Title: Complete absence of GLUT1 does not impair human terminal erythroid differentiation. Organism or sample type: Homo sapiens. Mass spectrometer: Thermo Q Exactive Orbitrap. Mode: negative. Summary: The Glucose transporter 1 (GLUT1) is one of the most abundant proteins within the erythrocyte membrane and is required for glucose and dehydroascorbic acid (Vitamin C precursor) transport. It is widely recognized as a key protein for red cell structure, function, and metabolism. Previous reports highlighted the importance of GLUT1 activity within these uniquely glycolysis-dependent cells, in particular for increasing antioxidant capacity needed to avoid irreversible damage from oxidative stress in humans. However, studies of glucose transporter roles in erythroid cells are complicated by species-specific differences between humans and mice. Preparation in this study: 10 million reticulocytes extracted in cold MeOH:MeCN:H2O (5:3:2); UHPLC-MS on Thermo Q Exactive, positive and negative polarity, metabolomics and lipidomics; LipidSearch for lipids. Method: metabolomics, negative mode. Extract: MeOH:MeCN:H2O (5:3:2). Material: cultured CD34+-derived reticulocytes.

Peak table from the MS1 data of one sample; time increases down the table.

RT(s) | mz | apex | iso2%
153 | 914.585 | 1.2e4 | -
153 | 760.513 | 9.4e3 | -
153 | 833.608 | 9.3e3 | -
153 | 787.673 | 7.0e3 | -
153 | 762.566 | 7.0e3 | -
153 | 722.973 | 5.8e3 | -
153 | 613.559 | 8.9e3 | -
153 | 325.275 | 8.6e3 | -
153 | 159.101 | 7.2e3 | -
153 | 231.087 | 7.1e3 | -
153 | 715.511 | 7.0e3 | -
153 | 168.029 | 6.4e3 | -
153 | 736.492 | 2.9e4 | -
153 | 313.275 | 1.1e4 | -
153 | 549.383 | 9.0e3 | -
153 | 709.461 | 8.2e3 | -
153 | 536.299 | 7.8e3 | -
153 | 170.045 | 5.7e3 | -
153 | 153.091 | 5.6e3 | -
153 | 759.617 | 5.5e3 | -
153 | 68.012 | 5.2e3 | -
154 | 295.189 | 2.9e4 | -
154 | 323.189 | 2.0e4 | -
154 | 688.493 | 1.8e4 | -
154 | 309.204 | 1.7e4 | -
154 | 273.207 | 1.3e4 | -
154 | 590.339 | 9.0e3 | -
154 | 211.133 | 8.7e3 | -
154 | 672.956 | 7.6e3 | -
154 | 88.039 | 6.8e3 | -
154 | 99.044 | 6.0e3 | -
154 | 478.293 | 3.8e4 | -
154 | 635.474 | 2.9e4 | -
154 | 118.028 | 7.1e3 | -
155 | 299.259 | 5.1e4 | -
155 | 149.993 | 5.1e3 | -
155 | 306.134 | 3.3e4 | -
155 | 257.139 | 5.4e3 | -
155 | 341.269 | 4.9e4 | -
155 | 378.292 | 3.5e4 | -
